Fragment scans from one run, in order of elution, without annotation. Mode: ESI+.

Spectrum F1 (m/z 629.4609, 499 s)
629.4600 100; 627.8124 3; 627.4422 19; 627.3890 5; 627.2332 3; 626.5048 4; 626.4044 13; 625.9886 4;
625.9155 8; 439.3621 5; 283.2637 5; 171.1397 4; 149.0991 3; 127.0339 3

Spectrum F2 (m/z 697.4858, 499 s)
697.4841 100; 695.9413 5; 695.4853 16; 694.6866 3; 694.4585 9; 693.4785 3; 507.4133 3; 439.2685 3;
310.2881 3; 309.2778 7; 227.1340 3; 199.1409 3; 109.1029 4; 97.0585 3

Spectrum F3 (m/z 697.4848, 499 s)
697.4859 100; 695.9274 4; 695.5049 8; 695.4622 15; 694.9592 7; 694.9113 3; 694.5463 4; 694.4763 9;
694.4399 5; 311.2971 6; 309.2809 6; 205.1208 4; 199.1382 4; 175.1309 4

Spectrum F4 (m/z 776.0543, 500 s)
774.5342 53; 774.5053 48; 773.9796 17; 773.5365 100; 772.5387 29; 505.3427 11; 447.2888 13; 360.2499 10;
283.2604 12; 273.1854 20; 244.1607 17; 186.1259 28; 175.1349 35; 117.0906 47

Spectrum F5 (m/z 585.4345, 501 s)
585.4354 100; 583.4348 8; 583.4016 11; 582.8998 6; 582.3970 16; 582.2738 3; 581.8742 3; 517.8457 3;
333.1612 3; 301.1649 2; 282.2805 2; 281.3033 4; 139.1292 3; 138.1000 2

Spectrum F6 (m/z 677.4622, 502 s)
677.4656 100; 675.9460 11; 675.6243 11; 675.4631 22; 675.3775 7; 674.4492 17; 673.9207 6; 663.5406 6;
467.3711 6; 421.2165 7; 311.2913 15; 309.2881 8; 211.0948 7; 89.0602 7

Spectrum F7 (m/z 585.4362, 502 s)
585.4343 100; 583.4254 13; 582.8996 6; 582.4262 5; 557.9969 3; 377.2995 3; 311.2915 4; 309.3416 3;
309.0768 3; 201.1685 5; 201.1131 3; 187.1027 3; 152.1529 4; 136.1212 4

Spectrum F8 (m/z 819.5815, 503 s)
819.5801 100; 818.0099 7; 817.5449 24; 817.0513 8; 816.5734 11; 816.5251 14; 816.0574 18; 815.6255 10;
815.5721 19; 807.0823 3; 340.3387 3; 338.2547 3; 311.2950 4; 284.2623 4

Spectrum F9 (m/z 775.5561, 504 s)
775.5540 100; 773.9982 3; 773.5281 19; 772.9812 3; 772.5270 11; 772.4790 6; 772.0181 9; 771.5254 8;
612.5148 3; 309.2790 4; 243.1589 3; 233.1756 3; 215.1438 3; 186.1251 4

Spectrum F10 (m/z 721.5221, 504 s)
721.5191 100; 719.9967 9; 719.9194 5; 719.5395 6; 719.4669 12; 718.9313 4; 718.5163 11; 718.4705 9;
717.4800 3; 309.2816 4; 291.2323 3; 283.2658 5; 155.0658 4; 117.0862 3

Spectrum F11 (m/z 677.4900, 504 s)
677.4919 100; 675.9598 5; 675.6329 6; 675.5624 4; 675.4496 20; 674.5261 5; 674.4466 15; 489.3559 4;
395.3215 4; 323.2579 4; 311.2945 5; 283.2691 4; 282.2762 4; 133.0889 6

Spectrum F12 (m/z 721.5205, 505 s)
721.5190 100; 719.9518 3; 719.5044 15; 719.4612 10; 718.9831 4; 718.5578 12; 718.4577 12; 717.9630 6;
717.5135 3; 709.9365 3; 437.2053 4; 339.3235 4; 311.2929 4; 221.1388 3

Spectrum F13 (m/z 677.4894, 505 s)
677.4968 100; 675.4756 10; 675.3905 3; 674.9465 4; 674.6166 5; 674.5098 4; 674.4643 8; 661.4299 3;
660.4562 4; 493.3908 3; 311.2983 10; 287.1461 2; 227.1292 4; 124.0867 3

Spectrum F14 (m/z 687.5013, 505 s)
687.5014 100; 685.4961 10; 684.9341 2; 684.4749 6; 445.1262 2; 433.2118 2; 372.1080 2; 371.1059 6;
360.0406 2; 357.0670 2; 355.0680 2; 299.0573 4; 283.2649 3; 260.1653 3

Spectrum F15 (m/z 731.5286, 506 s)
731.5266 100; 729.9672 2; 729.5184 11; 728.9868 3; 728.5118 5; 728.4382 2; 714.4811 2; 711.5649 2;
401.2260 2; 339.3428 2; 337.2580 2; 309.2769 3; 215.1287 2; 101.0593 2

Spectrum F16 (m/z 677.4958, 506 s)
677.4959 100; 675.5145 4; 675.4723 6; 675.4276 7; 675.3724 4; 674.4724 6; 673.9284 3; 670.5794 4;
663.4708 4; 409.2623 3; 339.3305 5; 309.2783 4; 201.0778 4; 199.1628 3

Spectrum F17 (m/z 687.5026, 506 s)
687.5015 100; 685.9405 2; 685.4898 11; 684.9722 2; 684.4785 5; 445.1175 2; 429.0905 3; 371.0970 2;
356.0731 2; 355.0593 2; 299.0593 1; 283.2604 1; 223.0619 2; 89.0601 1

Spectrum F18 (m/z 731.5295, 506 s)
731.5287 100; 729.5156 17; 728.9584 2; 728.5135 4; 728.4404 3; 727.9633 3; 727.5037 3; 713.5151 2;
554.3794 2; 403.2418 2; 297.2771 2; 293.1882 2; 279.1802 2; 131.0801 2

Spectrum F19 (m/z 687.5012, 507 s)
687.5018 100; 685.4850 12; 684.9385 2; 684.5564 2; 684.4779 4; 684.4477 3; 445.1223 1; 429.0880 2;
375.2067 2; 371.0989 2; 359.0299 1; 311.2858 2; 310.2887 1; 267.1167 1

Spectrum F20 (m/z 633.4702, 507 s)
633.4675 100; 631.7144 4; 631.4310 20; 630.4986 5; 630.4370 5; 613.4202 3; 547.3602 4; 387.2840 3;
339.3252 5; 333.1671 3; 333.1434 3; 127.0366 4; 117.0892 3; 89.0614 3

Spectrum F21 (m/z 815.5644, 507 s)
815.5594 100; 814.0413 5; 813.5860 15; 813.5476 15; 813.0849 5; 813.0251 9; 812.8453 6; 812.5466 12;
812.2268 4; 812.0273 13; 811.5882 16; 811.5290 11; 811.0568 5; 339.3264 5

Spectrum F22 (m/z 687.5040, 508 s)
687.5021 100; 685.9375 2; 685.5544 5; 685.4875 15; 684.9758 2; 684.5370 3; 684.4543 6; 485.3744 2;
371.1093 2; 365.3426 2; 272.1187 2; 227.2369 2; 155.1425 2; 124.0766 2

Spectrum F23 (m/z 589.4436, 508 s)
589.4447 100; 587.4437 6; 587.4017 11; 525.8453 2; 442.3188 3; 414.2750 2; 412.3662 2; 411.3693 4;
395.2859 2; 310.3131 5; 281.2945 2; 233.1707 6; 175.1366 3; 117.0895 3

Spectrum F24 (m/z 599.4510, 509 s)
599.4506 100; 597.4318 3; 597.3712 1; 560.5056 1; 272.1985 2; 233.1752 1; 231.1978 1; 214.1584 1;
187.1492 1; 185.1335 2; 173.1535 3; 117.0904 1; 115.1092 2; 111.1193 1

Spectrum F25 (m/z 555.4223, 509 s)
555.4218 100; 553.4322 4; 552.8710 3; 552.4938 2; 552.3564 4; 551.5155 1; 538.5012 1; 520.8149 2;
474.8141 1; 384.3387 1; 331.2697 1; 223.1436 2; 215.1532 1; 101.0704 1

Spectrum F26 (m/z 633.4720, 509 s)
633.4689 100; 631.4564 7; 630.4296 4; 533.2368 2; 507.3847 3; 339.3302 3; 311.2947 2; 310.3113 2;
310.2797 3; 273.2178 2; 259.1060 2; 243.1195 2; 171.0549 2; 79.0551 3

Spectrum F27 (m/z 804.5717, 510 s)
803.0115 26; 802.5460 41; 802.0256 28; 801.5704 100; 801.5065 64; 801.0284 34; 800.5548 27; 800.4960 20;
311.3017 20; 244.1668 33; 215.1477 22; 186.1252 29; 117.0909 80; 101.0961 19

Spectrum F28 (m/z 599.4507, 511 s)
599.4478 100; 597.4768 2; 597.4368 3; 597.3396 2; 596.9055 2; 596.5039 1; 596.4565 2; 411.3601 3;
317.1638 1; 295.1906 1; 193.2007 1; 183.0993 1; 165.0851 2; 117.0931 2

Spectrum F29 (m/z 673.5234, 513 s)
673.5203 100; 671.9438 8; 671.5209 20; 671.4126 10; 670.9470 6; 670.4932 8; 670.4471 7; 423.3607 4;
418.2250 4; 309.2764 6; 176.1337 4; 150.0636 3; 149.1005 3; 109.1022 5

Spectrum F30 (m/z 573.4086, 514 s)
573.4091 83; 571.4205 82; 570.7253 13; 570.4352 9; 570.3852 8; 454.3328 9; 439.3257 8; 347.1903 8;
319.1812 19; 318.1699 18; 317.1753 100; 186.1264 9; 171.1787 10; 117.0902 8

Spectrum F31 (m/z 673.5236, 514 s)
673.5234 100; 671.9333 7; 671.5098 32; 671.4798 19; 671.3674 7; 670.7277 6; 670.4713 12; 652.6016 4;
567.2994 5; 423.3722 4; 417.2285 5; 311.3011 5; 309.2776 8; 117.0894 5

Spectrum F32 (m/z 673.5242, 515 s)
673.5198 100; 671.9334 5; 671.5045 46; 670.4934 8; 670.4359 11; 653.4838 5; 460.3776 4; 429.3423 4;
417.2253 7; 411.3638 7; 311.2964 6; 303.1431 4; 199.1346 5; 169.1889 4

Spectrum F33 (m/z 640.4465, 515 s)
640.4465 100; 638.9424 8; 638.4069 19; 637.9725 12; 637.4970 8; 637.4373 22; 499.3183 9; 411.3688 7;
334.2238 7; 311.3121 8; 232.1822 9; 211.1451 8; 211.0900 10; 149.1425 8

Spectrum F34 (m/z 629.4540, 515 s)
629.4543 100; 627.4524 68; 626.4681 66; 626.4243 66; 625.4656 29; 535.1106 29; 411.3590 33; 301.2199 64;
269.2091 29; 214.1532 38; 211.0943 33; 174.1778 25; 173.1534 37; 95.0841 45

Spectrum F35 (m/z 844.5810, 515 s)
844.5775 100; 842.5988 15; 842.5390 15; 842.0303 14; 841.6490 14; 841.6093 14; 841.5297 18; 841.4606 8;
841.0429 10; 840.5562 8; 712.5112 6; 680.4830 6; 309.2740 9; 109.0662 6

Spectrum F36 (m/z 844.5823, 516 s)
844.5767 100; 843.0591 8; 842.5978 13; 842.5074 9; 842.1205 7; 842.0435 7; 841.5525 20; 840.5948 6;
840.5409 9; 672.4430 5; 484.3711 5; 323.2569 6; 311.2924 5; 309.2813 7

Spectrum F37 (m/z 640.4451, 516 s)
640.4427 100; 638.4261 13; 637.9830 6; 637.5269 6; 637.4470 19; 624.5775 9; 621.4890 6; 621.4152 5;
496.3255 5; 359.2426 9; 341.3067 6; 311.3018 7; 267.1601 5; 183.1061 5

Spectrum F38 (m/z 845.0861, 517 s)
845.0876 100; 843.5757 39; 843.0989 5; 842.6130 34; 842.4922 7; 842.1064 18; 842.0397 5; 841.5840 18;
841.5347 13; 765.5172 5; 323.2553 6; 311.2914 5; 309.2816 7; 115.0782 7

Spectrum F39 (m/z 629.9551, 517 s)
628.0919 18; 627.5322 41; 627.4755 100; 627.4287 30; 627.2652 31; 626.9228 21; 602.0645 22; 411.3585 19;
301.2139 19; 233.1757 33; 214.1529 28; 185.1320 25; 128.1460 18; 81.0321 23

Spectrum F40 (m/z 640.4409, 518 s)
640.4451 100; 638.7697 6; 638.4645 19; 637.9083 15; 637.4178 22; 629.9720 6; 411.3544 6; 232.1346 6;
225.1493 8; 211.0938 7; 201.1301 7; 152.1008 8; 143.1041 6; 125.1297 6

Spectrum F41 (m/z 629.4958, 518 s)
629.4963 100; 627.4793 20; 627.4246 3; 626.4157 8; 307.2471 3; 243.1753 7; 232.1932 3; 231.1945 4;
214.1553 5; 185.1383 6; 175.1291 4; 173.1554 6; 117.0911 8; 81.0286 3

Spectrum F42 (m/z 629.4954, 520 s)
629.4958 100; 627.4835 26; 627.4118 9; 626.4597 4; 626.4128 4; 625.9190 2; 613.4792 2; 330.2473 3;
243.1830 2; 185.1397 3; 173.1545 3; 117.0948 2; 115.1137 2; 85.1054 2

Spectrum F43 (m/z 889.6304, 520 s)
889.6268 100; 888.0840 10; 887.6039 13; 887.5760 11; 886.6826 6; 886.6025 12; 886.5479 7; 885.5950 10;
803.5355 6; 802.0235 6; 311.2955 6; 259.1790 5; 228.1952 5; 207.0932 5

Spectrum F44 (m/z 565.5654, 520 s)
565.5618 99; 563.5571 24; 563.3642 40; 562.5577 24; 495.4043 12; 327.3407 18; 324.3423 11; 311.3112 18;
310.3096 100; 283.2793 32; 282.2777 84; 281.2948 32; 247.1559 11; 237.1076 13

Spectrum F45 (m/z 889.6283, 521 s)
889.6226 100; 887.8701 9; 887.6614 30; 887.5926 36; 886.6389 20; 886.5912 20; 886.0649 8; 885.6518 19;
808.5507 8; 803.9320 8; 803.5066 10; 370.2667 9; 309.2869 8; 283.2651 14

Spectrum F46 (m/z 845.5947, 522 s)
845.5905 100; 844.0708 18; 843.5682 32; 843.0375 4; 842.6041 5; 842.5565 11; 842.1042 5; 841.6447 6;
841.6111 6; 841.5264 4; 758.5020 4; 365.3107 4; 309.2740 5; 215.1353 6

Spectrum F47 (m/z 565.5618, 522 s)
565.5686 80; 563.3683 22; 562.5639 20; 562.3771 8; 545.5304 9; 343.2480 9; 327.3348 9; 311.3101 17;
310.3102 100; 309.3207 8; 299.3049 23; 282.2803 68; 281.2944 20; 186.1205 12

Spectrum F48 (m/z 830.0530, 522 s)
830.0497 100; 828.5477 37; 827.5558 64; 826.5116 20; 826.0129 21; 807.0483 34; 676.4331 23; 447.2941 20;
309.2786 22; 307.2640 20; 244.1721 21; 243.1560 35; 215.1510 30; 117.0903 27

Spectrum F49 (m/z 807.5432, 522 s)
807.5475 100; 805.5549 62; 805.3535 18; 804.6002 23; 804.5477 20; 804.4925 23; 804.0180 23; 803.5687 44;
792.5257 19; 745.9644 16; 724.9536 19; 311.2929 27; 309.2823 17; 307.2663 33

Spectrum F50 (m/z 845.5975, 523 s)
845.5878 100; 844.0832 18; 843.5767 27; 843.0516 3; 842.5840 11; 842.0969 3; 841.5791 6; 431.2162 4;
390.0216 3; 389.2639 4; 309.2847 7; 307.2620 4; 283.2608 6; 162.0992 4

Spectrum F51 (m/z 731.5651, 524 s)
731.5624 100; 729.5450 28; 729.4448 5; 728.5308 11; 728.5028 11; 727.9794 7; 727.5302 8; 557.4299 4;
421.2495 5; 353.3059 4; 323.2624 4; 321.2475 5; 311.2969 5; 176.1399 4

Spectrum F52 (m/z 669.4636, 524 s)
669.4694 100; 667.9454 26; 667.4998 22; 667.4387 18; 666.9912 14; 666.5190 21; 666.4400 18; 631.4128 12;
620.7540 12; 586.4446 12; 325.2956 12; 221.1536 14; 134.0997 12; 117.0986 13

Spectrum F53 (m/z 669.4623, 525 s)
669.4645 100; 667.5101 31; 667.3881 15; 666.4482 26; 651.5518 10; 624.8915 8; 555.4346 8; 433.3641 8;
415.2469 9; 411.3642 9; 384.2805 8; 146.1161 8; 123.1134 8; 101.0561 14

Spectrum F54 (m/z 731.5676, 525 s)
731.5672 100; 729.5347 26; 728.5361 12; 727.5261 5; 644.4540 4; 592.3403 3; 504.3382 3; 475.2628 4;
195.1283 3; 193.1232 3; 163.0996 4; 109.0794 4; 89.0633 5; 87.0802 5

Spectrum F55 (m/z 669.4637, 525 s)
669.4639 100; 667.9361 14; 667.4751 13; 667.3476 4; 666.5140 3; 666.4370 10; 666.0800 4; 649.6351 4;
648.6396 5; 283.2638 5; 215.1473 4; 177.1202 4; 173.1518 4; 115.0755 5

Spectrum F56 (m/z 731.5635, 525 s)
731.5641 100; 729.5406 28; 729.0043 6; 728.5381 9; 728.5117 8; 727.5332 5; 699.4510 5; 473.2908 5;
319.2447 3; 307.2662 5; 293.3085 3; 227.1985 5; 175.1368 5; 151.1463 3

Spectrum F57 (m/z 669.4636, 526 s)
669.4678 100; 667.4777 11; 667.4082 3; 666.9494 3; 666.5490 3; 666.4286 7; 666.3745 3; 415.2695 3;
411.3682 3; 283.2612 3; 263.1652 3; 243.1718 5; 207.2010 2; 175.1350 4

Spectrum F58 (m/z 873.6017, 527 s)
873.6038 100; 872.0758 7; 871.6130 47; 871.0911 9; 870.5786 15; 870.0608 12; 869.6093 12; 869.5664 18;
816.5302 5; 791.0262 9; 790.4943 4; 787.5424 4; 309.2800 4; 173.1230 4

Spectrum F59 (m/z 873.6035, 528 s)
873.6035 100; 872.0744 7; 871.6102 31; 871.4836 4; 871.1170 5; 870.6000 14; 870.0688 19; 869.5708 14;
848.5530 3; 311.2925 3; 309.2803 4; 308.2650 3; 307.2625 5; 163.1175 3

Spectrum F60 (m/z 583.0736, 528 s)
581.4798 9; 581.3904 13; 581.2748 9; 580.0539 8; 429.2810 8; 412.3646 28; 411.3619 100; 408.2578 9;
397.3433 16; 282.2780 11; 282.2430 8; 267.1808 9; 215.1380 11; 157.1145 10

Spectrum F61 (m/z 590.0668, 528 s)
590.0645 100; 588.5480 44; 588.4141 17; 587.5426 88; 587.4218 32; 587.3264 17; 412.3641 32; 411.3577 21;
310.3132 48; 309.3240 22; 273.1989 21; 269.2238 18; 175.1324 22; 93.0697 22

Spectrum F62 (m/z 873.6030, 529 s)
873.6015 100; 872.0681 3; 871.8863 3; 871.6098 25; 871.1221 8; 871.0726 7; 870.5844 8; 870.5040 4;
870.0667 13; 869.6649 3; 869.5724 9; 790.5141 6; 371.2376 3; 309.2746 5

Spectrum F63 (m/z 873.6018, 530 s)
873.6007 100; 871.8510 4; 871.6107 21; 871.1061 6; 871.0416 3; 870.6403 3; 870.5693 11; 870.0621 13;
869.5701 13; 788.4525 3; 782.0185 3; 713.9650 3; 433.2446 3; 309.2794 5

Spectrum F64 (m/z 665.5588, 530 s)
663.5279 27; 663.4484 40; 662.9130 17; 662.4600 21; 662.4249 23; 496.3046 16; 357.3334 20; 312.3010 24;
299.2973 100; 283.2591 18; 264.2697 19; 241.2531 54; 99.1141 21; 85.1019 18

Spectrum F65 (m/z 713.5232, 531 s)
713.5208 100; 711.4946 25; 710.5728 5; 710.4747 27; 709.5263 6; 693.3909 5; 639.4102 6; 621.5836 5;
307.2610 11; 283.2595 6; 276.1659 7; 272.1182 6; 213.1496 5; 156.0355 6

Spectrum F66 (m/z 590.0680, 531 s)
590.0609 100; 588.5582 41; 588.4269 22; 587.5435 65; 587.4058 21; 530.3731 15; 451.2474 16; 310.3093 26;
309.3312 16; 283.3043 11; 281.2956 18; 216.1443 11; 135.1187 13; 123.0380 12

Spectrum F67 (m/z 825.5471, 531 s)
825.5468 100; 824.0266 24; 823.5592 33; 823.5115 21; 823.0511 18; 822.5374 15; 822.0126 24; 821.5712 32;
737.9963 28; 309.2838 22; 286.2850 16; 283.2628 18; 265.1786 16; 101.0608 20

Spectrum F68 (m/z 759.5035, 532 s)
759.5054 100; 757.9758 15; 757.5394 96; 757.4833 17; 756.5895 18; 756.5256 12; 756.4827 21; 755.9949 20;
755.5593 15; 501.2746 15; 385.2238 14; 311.2927 14; 309.2793 23; 307.2609 12

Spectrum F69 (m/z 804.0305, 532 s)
804.0294 100; 802.1829 12; 802.0029 12; 801.5713 76; 801.4694 12; 801.0256 19; 800.6014 22; 800.5150 30;
724.4821 15; 447.2876 13; 309.2791 16; 307.2656 26; 299.0553 11; 262.2071 13

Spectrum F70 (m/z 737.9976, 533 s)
737.9876 100; 736.4866 44; 735.9695 16; 735.8153 20; 735.4976 47; 735.4502 18; 724.5695 31; 562.5254 21;
503.1088 20; 309.2793 21; 301.0611 16; 263.2486 13; 262.2498 39; 250.2633 13

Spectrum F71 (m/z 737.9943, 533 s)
737.9927 100; 736.4838 29; 735.5023 47; 735.4500 13; 735.3547 12; 734.5082 12; 724.5675 33; 562.5329 30;
485.2869 11; 359.0245 12; 309.2845 27; 307.2652 18; 262.2524 24; 175.1486 11

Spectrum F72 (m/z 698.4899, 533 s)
696.9614 26; 696.5038 100; 695.5311 16; 695.4645 56; 694.9501 15; 416.2053 14; 411.3658 17; 311.2973 13;
310.2828 16; 309.2738 19; 307.1996 17; 283.2606 15; 264.2695 13; 177.0529 14

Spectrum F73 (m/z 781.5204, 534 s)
781.5153 100; 779.5848 13; 779.5497 11; 779.5038 8; 779.0471 10; 778.5153 17; 777.5880 10; 411.3604 9;
321.2404 9; 310.2824 10; 309.2785 10; 307.2579 16; 225.0475 9; 184.0746 8

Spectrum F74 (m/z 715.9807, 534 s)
715.9839 100; 714.4669 33; 713.5115 84; 712.5525 12; 712.5048 19; 712.4631 36; 698.4601 12; 647.5772 12;
430.2816 14; 309.2752 26; 308.2643 12; 175.1315 15; 119.0854 13; 111.0768 17

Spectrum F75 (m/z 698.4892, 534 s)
698.4815 100; 696.7789 15; 696.5024 48; 696.4236 14; 695.9572 12; 695.4753 17; 694.9158 9; 419.2076 10;
310.2988 11; 309.2764 16; 283.2599 10; 261.1321 14; 199.1301 9; 117.0872 9

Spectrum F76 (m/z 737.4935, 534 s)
737.4905 100; 735.9805 17; 735.5148 23; 734.5552 11; 734.3958 12; 411.3700 8; 310.2821 9; 309.2830 7;
309.1815 8; 308.2682 8; 262.2531 11; 150.1144 7; 133.0848 7; 79.0487 8

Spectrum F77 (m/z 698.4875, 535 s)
698.4871 100; 696.7931 6; 696.5457 11; 696.5033 25; 695.5972 6; 695.4567 15; 695.2440 7; 636.4374 6;
428.3146 6; 303.8261 5; 283.2637 7; 190.8963 5; 111.1166 7; 81.0326 5

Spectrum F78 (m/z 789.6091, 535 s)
789.6033 100; 787.5900 37; 787.4509 5; 786.5615 12; 786.0106 5; 785.5549 7; 777.0499 5; 623.4716 9;
395.3695 6; 323.2535 6; 278.1258 4; 277.2126 5; 233.1765 4; 117.0938 6

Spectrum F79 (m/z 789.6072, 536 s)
789.6071 100; 787.9919 9; 787.5783 29; 787.0348 5; 786.9915 5; 786.5910 7; 786.5259 5; 785.5654 10;
759.4925 5; 728.4319 5; 417.1701 5; 309.2878 15; 211.0925 5; 185.1162 5

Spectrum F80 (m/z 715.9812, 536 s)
715.9803 100; 714.4760 41; 714.3690 20; 713.9875 41; 713.7809 22; 713.5077 68; 712.5290 29; 687.9899 14;
667.5552 13; 310.2767 25; 309.2811 41; 308.2662 17; 307.2672 15; 291.1514 18

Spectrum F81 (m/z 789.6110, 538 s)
789.6068 100; 788.0219 7; 787.5883 21; 787.5366 21; 787.0175 10; 786.5581 12; 786.5209 12; 785.5623 8;
621.4374 5; 233.1750 13; 215.1620 6; 137.1108 8; 89.0614 7; 87.0434 6

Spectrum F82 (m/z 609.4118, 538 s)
609.4171 100; 607.4609 14; 607.3924 20; 606.3921 9; 421.3627 9; 349.1945 8; 285.2680 10; 255.1593 9;
248.1837 13; 186.1275 13; 156.0738 9; 123.0527 8; 109.1011 8; 95.0869 13

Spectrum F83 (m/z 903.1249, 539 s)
903.1210 100; 901.6104 45; 901.5532 10; 901.0933 12; 900.7063 8; 900.6184 7; 900.1519 12; 899.7490 6;
899.6265 16; 899.5734 10; 899.1084 6; 821.5241 6; 310.2843 6; 309.2904 6

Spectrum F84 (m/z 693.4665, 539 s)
693.4654 100; 691.9613 21; 691.5112 20; 691.4593 19; 690.5237 10; 690.4683 10; 689.9732 12; 688.0549 11;
652.0220 11; 433.2426 10; 309.2812 13; 307.2694 25; 137.0675 10; 135.0630 8

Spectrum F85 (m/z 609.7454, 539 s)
609.7486 100; 607.4714 14; 607.3926 14; 606.4568 6; 589.5444 9; 539.9495 6; 503.3435 6; 478.8151 6;
424.3716 6; 401.2933 7; 281.1863 6; 215.1434 7; 197.1319 6; 157.1024 6

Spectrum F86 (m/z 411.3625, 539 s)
411.3658 100; 409.4118 14; 364.8685 7; 339.2960 6; 311.2498 7; 241.1396 6; 223.0953 7; 211.1461 6;
185.1332 6; 183.9411 5; 172.1239 9; 159.0890 5; 147.1194 8; 135.1207 6

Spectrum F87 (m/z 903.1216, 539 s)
903.1216 100; 901.6147 41; 901.1014 7; 900.6819 7; 900.6238 6; 900.0861 6; 899.6919 13; 899.6555 8;
899.5906 7; 899.0765 16; 822.0355 5; 736.9814 5; 496.2796 6; 301.1529 5

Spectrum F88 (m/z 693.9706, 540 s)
693.9636 100; 692.4523 88; 691.9714 25; 691.5071 48; 691.4712 59; 690.5015 42; 489.3372 32; 480.2587 19;
310.2775 24; 309.2792 73; 307.2606 24; 283.2629 29; 174.1447 22; 119.0867 29

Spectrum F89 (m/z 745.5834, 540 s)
745.5807 100; 743.9777 5; 743.5655 21; 743.4982 11; 743.0057 4; 742.5632 5; 742.4925 3; 716.0007 3;
297.2971 4; 233.0807 3; 215.1802 3; 199.1414 3; 135.1187 3; 117.0889 4

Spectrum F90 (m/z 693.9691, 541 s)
693.9623 100; 692.4576 83; 691.4954 28; 691.4454 14; 690.9803 14; 690.4835 17; 680.6171 21; 679.4448 18;
504.3320 15; 412.3609 17; 367.3568 16; 309.2797 45; 292.3041 14; 264.2700 13

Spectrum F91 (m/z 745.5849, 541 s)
745.5795 100; 743.5651 25; 743.4462 3; 743.3942 4; 742.5184 6; 741.5452 4; 686.4305 3; 541.3458 4;
323.2386 3; 320.2573 3; 305.2228 3; 199.1203 3; 177.1197 4; 137.1043 4
